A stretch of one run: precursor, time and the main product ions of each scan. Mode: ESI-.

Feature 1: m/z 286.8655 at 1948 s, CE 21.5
52.9721 3
112.9843 22
160.8877 10
254.8753 100
255.8745 3
258.7435 3

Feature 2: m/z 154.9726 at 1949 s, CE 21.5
58.9900 12
60.9856 26
68.9942 20
83.0486 2
101.0369 2
111.0436 3
111.0802 3
112.9842 100
154.9726 2

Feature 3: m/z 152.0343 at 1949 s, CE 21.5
78.9577 3
98.9394 3
104.9169 3
108.0442 5
122.0359 4
152.0341 100

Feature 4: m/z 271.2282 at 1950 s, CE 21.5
68.9942 5
80.0157 2
112.9842 100
138.9966 2
177.8449 3
271.2280 96

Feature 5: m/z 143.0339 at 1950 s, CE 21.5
51.9045 64
52.9893 74
61.0259 67
98.9372 73
99.0437 70
113.9246 100
143.0337 92

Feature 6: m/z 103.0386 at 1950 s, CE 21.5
57.0331 100
59.0123 6
59.0487 22
103.0387 22

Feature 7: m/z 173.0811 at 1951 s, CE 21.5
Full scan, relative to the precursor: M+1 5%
59.0122 8
66.0238 3
76.9572 4
78.9530 6
99.9249 3
111.0802 50
112.9842 10
115.9197 4
116.9270 3
127.1113 6
129.0907 8
151.0160 3
155.0340 3
156.8937 3
173.0809 100

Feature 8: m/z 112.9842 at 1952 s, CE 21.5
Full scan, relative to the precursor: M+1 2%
68.9943 100
112.9843 10

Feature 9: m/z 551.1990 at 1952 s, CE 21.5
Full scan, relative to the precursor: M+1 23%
68.9942 10
112.9842 100

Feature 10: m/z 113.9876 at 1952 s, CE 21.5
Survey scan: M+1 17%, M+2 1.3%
57.0329 4
59.0488 6
68.9942 100
69.9976 86
97.9298 3
113.9876 17

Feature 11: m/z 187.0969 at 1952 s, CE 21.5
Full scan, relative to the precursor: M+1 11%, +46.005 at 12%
51.9001 1
59.0123 3
70.9101 7
70.9133 1
84.9374 2
99.9243 4
110.8670 1
112.9843 2
115.9193 6
116.9271 2
125.0959 51
126.0994 3
142.8970 12
143.0704 1
143.8979 13
158.8918 17
159.8928 22
169.0861 2
169.9287 1
174.9346 1
175.9401 2
187.0969 100

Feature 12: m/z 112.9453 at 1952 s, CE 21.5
59.0487 2
68.9942 100

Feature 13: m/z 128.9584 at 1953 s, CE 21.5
85.0280 100
101.0229 23
122.8302 19

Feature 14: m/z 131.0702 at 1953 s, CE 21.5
52.9788 13
62.8899 14
85.0643 60
87.0436 100
99.9241 29
113.9246 39
131.0699 71

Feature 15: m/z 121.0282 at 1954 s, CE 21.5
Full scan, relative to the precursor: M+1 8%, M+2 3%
60.9758 2
94.0283 2
121.0281 100

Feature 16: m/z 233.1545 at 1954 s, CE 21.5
83.0487 2
100.9244 2
101.9317 1
112.9841 10
137.0034 1
138.9988 31
144.9517 2
157.8842 3
158.8831 2
158.8926 4
158.9305 1
159.0654 2
159.8927 5
176.9411 3
184.0593 1
188.9421 8
194.2176 1
200.8653 3
200.9392 18
201.8646 3
201.9401 21
233.1548 100

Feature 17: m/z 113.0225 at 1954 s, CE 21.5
59.0488 2
68.9942 100

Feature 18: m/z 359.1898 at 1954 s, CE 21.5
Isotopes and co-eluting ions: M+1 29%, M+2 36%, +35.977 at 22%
60.9573 26
69.0830 28
99.0794 24
112.9844 71
199.8487 29
210.0026 29
233.1652 100
277.0274 28
295.1801 68
329.8157 27

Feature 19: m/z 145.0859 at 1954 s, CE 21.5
83.0488 27
99.0801 13
99.9246 7
100.9322 36
101.0593 30
109.1253 2
115.9194 100
116.9193 7
116.9270 6
145.0858 17

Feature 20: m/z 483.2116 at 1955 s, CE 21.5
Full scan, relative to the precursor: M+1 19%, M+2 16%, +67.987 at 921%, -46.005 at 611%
91.0207 18
100.9321 19
112.9845 56
115.9194 42
158.9747 100
167.0970 10
212.9099 16
310.9024 15
329.2699 11
344.3297 11
433.0773 11

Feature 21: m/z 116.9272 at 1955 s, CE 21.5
71.0486 1
73.0280 4
99.9243 11
100.9243 1
116.9272 100

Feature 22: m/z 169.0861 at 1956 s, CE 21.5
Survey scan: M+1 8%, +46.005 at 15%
69.0331 4
71.0486 7
97.0646 5
125.0596 9
125.0959 100
134.8636 5
162.8020 3
165.9567 4
169.0860 45

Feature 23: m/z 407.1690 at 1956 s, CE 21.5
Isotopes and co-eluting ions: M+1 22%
68.9941 11
112.9843 100
163.8723 3
171.1333 3

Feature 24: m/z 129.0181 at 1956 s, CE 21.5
61.9868 25
63.2136 20
64.3941 20
70.5289 38
70.5330 100
76.2018 18
85.0280 69
85.2113 23
124.5879 18
129.0182 69

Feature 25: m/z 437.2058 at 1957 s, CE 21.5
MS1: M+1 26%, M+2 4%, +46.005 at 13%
68.9942 10
69.9110 2
69.9153 2
112.9842 100

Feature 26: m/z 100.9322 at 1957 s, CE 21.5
99.9243 40
100.9246 69
100.9322 100
100.9446 48
101.0232 3

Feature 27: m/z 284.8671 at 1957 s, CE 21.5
65.9442 2
112.9843 11
158.8897 9
252.8771 100

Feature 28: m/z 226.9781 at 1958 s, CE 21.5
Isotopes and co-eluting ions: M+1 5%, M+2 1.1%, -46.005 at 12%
68.9942 8
112.9842 100

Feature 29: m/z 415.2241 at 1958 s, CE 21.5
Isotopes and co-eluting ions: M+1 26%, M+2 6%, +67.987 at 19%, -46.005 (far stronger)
92.1260 33
97.8847 33
127.9108 36
201.0269 34
212.9107 100
213.9113 85
227.1446 33
241.9132 59
242.9152 39
279.2319 56

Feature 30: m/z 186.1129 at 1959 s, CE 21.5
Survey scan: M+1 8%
60.9154 2
68.9767 30
68.9809 23
112.9841 3
125.0444 2
125.0959 60
129.0544 2
142.8970 12
158.8922 20
159.0635 2
186.1128 100

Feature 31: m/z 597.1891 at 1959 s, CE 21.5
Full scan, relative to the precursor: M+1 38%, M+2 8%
68.9941 3
91.0205 3
100.9324 19
112.9843 18
115.9194 48
158.9744 100
224.0937 3
309.9011 7
330.1836 3
503.1844 3

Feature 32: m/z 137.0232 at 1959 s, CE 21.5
70.0467 88
93.0332 100
93.0444 25
108.0201 28
137.0232 84

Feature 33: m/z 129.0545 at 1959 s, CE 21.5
61.9868 22
76.9151 19
76.9874 17
85.0281 100
101.0232 24
129.0541 27

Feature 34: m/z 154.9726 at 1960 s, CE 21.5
58.9900 10
60.9856 26
68.9942 17
111.0438 3
111.0799 3
112.9842 100
154.9723 2

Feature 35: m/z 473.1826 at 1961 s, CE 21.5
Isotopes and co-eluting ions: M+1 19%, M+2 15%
68.9941 12
71.0674 21
71.0799 4
112.9842 100
169.8747 5
179.8017 4
200.0446 5
225.9974 4

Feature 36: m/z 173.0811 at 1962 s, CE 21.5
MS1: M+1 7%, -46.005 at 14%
59.0122 7
65.8892 2
76.9573 3
78.9530 3
99.9246 2
111.0429 3
111.0801 63
112.0836 2
112.9841 10
115.9189 3
116.9273 3
117.9547 3
127.1116 5
129.0547 4
129.0907 5
129.8780 5
145.0854 3
145.1194 2
155.8857 3
156.8941 6
173.0809 100

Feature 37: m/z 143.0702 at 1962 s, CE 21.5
65.2551 15
70.9981 100
86.6832 21
110.4299 16
113.9251 38
143.0698 31

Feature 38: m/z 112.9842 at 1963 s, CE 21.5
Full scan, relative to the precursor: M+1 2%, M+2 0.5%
59.0487 2
68.9943 100
112.9842 10

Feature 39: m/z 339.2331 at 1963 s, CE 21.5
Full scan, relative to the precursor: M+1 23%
163.1116 4
339.2330 100

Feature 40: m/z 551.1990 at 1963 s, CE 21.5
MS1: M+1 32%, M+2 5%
68.9943 10
112.9842 100

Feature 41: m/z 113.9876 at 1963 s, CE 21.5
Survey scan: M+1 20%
57.0330 4
59.0486 5
68.9943 100
69.9976 100
97.9298 3
113.9876 19

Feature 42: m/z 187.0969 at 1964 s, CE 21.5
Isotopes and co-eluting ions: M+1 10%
59.0124 2
70.9049 1
70.9111 7
85.0845 1
99.9244 5
100.9323 2
112.9846 2
115.9195 5
116.9270 3
125.0591 2
125.0959 50
126.0990 5
130.9946 1
142.8969 11
143.8978 15
158.8922 16
159.8929 23
169.0863 3
175.9413 2
187.0969 100

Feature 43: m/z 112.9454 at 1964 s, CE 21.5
59.0488 3
68.9943 100

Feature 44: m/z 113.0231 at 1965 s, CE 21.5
59.0487 2
68.9943 100

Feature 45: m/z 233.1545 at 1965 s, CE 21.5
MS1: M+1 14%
74.0408 1
83.0487 2
101.9326 1
112.9842 10
137.0033 2
138.9988 26
144.1470 1
145.9226 1
157.8846 4
158.8832 2
158.8928 4
158.9033 1
158.9300 2
159.8930 6
176.9409 2
188.9419 8
200.8655 4
200.9395 18
201.8641 3
201.9404 18
233.1524 100

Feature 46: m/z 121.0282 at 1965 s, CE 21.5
68.0090 2
70.9624 3
70.9664 6
94.0281 3
121.0282 100

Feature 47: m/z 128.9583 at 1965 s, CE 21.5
71.0216 15
85.0280 100
101.0228 33

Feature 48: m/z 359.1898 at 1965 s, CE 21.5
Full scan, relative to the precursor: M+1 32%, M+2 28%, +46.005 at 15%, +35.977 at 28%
57.8903 21
63.9642 19
111.1098 18
112.9841 58
125.9482 18
218.0201 21
233.1658 100
268.7842 29
295.1803 27

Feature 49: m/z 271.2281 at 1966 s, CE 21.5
68.9942 4
112.9843 100
177.8434 4
225.2214 3
226.9785 2
262.7163 2
271.2279 87

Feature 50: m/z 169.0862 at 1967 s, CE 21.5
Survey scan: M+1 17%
71.0487 8
97.0647 5
125.0596 8
125.0959 100
158.9397 3
169.0861 49

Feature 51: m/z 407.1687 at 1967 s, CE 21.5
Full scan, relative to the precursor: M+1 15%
68.9942 8
112.9843 100
304.3302 3

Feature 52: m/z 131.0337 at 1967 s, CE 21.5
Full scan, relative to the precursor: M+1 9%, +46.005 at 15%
50.8971 12
59.0123 13
60.0077 10
62.0478 11
85.0644 42
87.0436 100
99.9243 29
113.9250 33
131.0337 44

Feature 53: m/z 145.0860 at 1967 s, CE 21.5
72.9031 3
83.0487 27
99.0800 18
99.9240 6
100.9323 38
101.0593 32
101.9321 4
115.9194 100
116.9194 10
116.9271 5
145.0862 22

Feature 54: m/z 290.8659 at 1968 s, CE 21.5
164.8881 11
258.8477 3
258.8759 100
258.9041 2
290.8658 2

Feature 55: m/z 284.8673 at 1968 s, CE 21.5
59.0123 2
112.9842 8
158.8889 11
195.1373 2
252.8772 100
284.8677 4

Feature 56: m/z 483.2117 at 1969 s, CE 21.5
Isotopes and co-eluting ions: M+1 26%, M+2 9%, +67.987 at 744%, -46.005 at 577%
75.0231 10
100.9324 16
112.9841 49
115.9194 27
158.9744 100
265.2195 12
309.9016 18
310.9007 16
321.8813 10

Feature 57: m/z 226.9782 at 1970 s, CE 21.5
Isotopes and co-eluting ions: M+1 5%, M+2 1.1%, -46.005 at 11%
68.9943 9
112.9843 100

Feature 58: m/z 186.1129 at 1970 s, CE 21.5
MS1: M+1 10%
68.9757 7
68.9797 51
99.9244 3
112.9846 3
123.9044 2
125.0959 60
127.8891 2
142.8971 13
158.8925 17
186.1128 100

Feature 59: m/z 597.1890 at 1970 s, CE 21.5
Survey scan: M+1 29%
71.0273 7
71.0316 9
100.9322 18
112.9842 16
115.9195 41
158.9745 100
274.8550 3
309.9023 5
354.2789 3

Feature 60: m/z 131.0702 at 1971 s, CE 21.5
70.9793 66
85.0643 39
87.0437 100
99.9244 18
113.9248 32
131.0698 84

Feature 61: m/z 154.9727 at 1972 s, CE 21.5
58.9899 10
60.9856 26
68.9943 17
111.0437 2
111.0802 3
112.9842 100
154.9722 3

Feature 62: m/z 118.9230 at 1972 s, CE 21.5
100.9244 5
118.9230 100

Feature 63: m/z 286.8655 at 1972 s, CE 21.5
71.0738 3
112.9845 23
112.9912 4
160.8877 7
222.0222 3
254.8751 100

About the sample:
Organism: Solanum lycopersicum
Mass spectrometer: Thermo Q Exactive Plus Orbitrap
Treatment: hypoxia (48 h waterlogging)
Extract: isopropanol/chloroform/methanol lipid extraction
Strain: Moneymaker
Material: roots
Method: C30 reversed phase, negative mode
Sample: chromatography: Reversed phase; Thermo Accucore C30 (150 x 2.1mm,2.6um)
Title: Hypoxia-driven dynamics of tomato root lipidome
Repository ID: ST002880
